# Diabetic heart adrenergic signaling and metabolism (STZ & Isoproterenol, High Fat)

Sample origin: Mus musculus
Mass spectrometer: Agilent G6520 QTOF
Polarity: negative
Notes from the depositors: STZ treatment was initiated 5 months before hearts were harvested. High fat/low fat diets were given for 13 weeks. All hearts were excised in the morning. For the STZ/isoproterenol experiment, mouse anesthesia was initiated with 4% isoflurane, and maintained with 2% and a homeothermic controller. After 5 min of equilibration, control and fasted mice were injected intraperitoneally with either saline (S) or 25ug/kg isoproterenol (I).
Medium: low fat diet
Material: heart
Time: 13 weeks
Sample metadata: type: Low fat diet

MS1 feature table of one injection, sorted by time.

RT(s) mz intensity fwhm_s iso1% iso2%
686 178.049 1.3e3 18 - -
687 218.087 2.6e3 10 - -
687 146.037 2.3e3 12 - -
687 421.208 1.4e3 27 - -
687 197.797 1.3e3 59 - -
687 911.530 1.2e3 62 59 -
688 247.035 1.4e3 9 - -
689 231.051 2.4e3 18 - -
690 233.046 1.2e3 8 - -
690 180.997 8.2e2 10 - -
691 231.053 2.4e3 11 - -
691 233.043 1.2e3 15 - -
691 195.800 1.1e3 53 - -
691 794.530 9.2e2 71 - -
692 195.075 2.2e3 26 - -
692 943.475 1.6e3 67 - -
694 159.068 9.1e2 7 - -
695 441.112 2.1e3 10 - -
695 229.998 2.0e3 10 - -
695 203.056 1.2e3 7 - -
695 519.090 1.2e3 42 43 -
695 409.064 8.2e2 23 - -
696 187.065 1.3e3 12 - -
696 203.060 1.1e3 8 - -
696 345.077 8.7e2 11 - -
697 129.046 9.5e2 11 - -
698 154.937 1.6e3 69 - -
699 944.478 9.4e2 58 - -
699 819.546 8.6e2 17 - -
699 180.926 8.3e2 6 - -
700 252.053 9.4e2 12 - -
701 198.885 1.1e3 27 - -
701 230.138 1.1e3 22 - -
701 391.052 9.7e2 23 - -
702 199.062 1.6e3 10 - -
702 189.077 1.6e3 26 - -
702 820.441 9.9e2 12 - -
702 828.961 8.2e2 98 52 -
703 283.250 3.1e3 378 23 -
703 248.960 1.1e3 68 - -
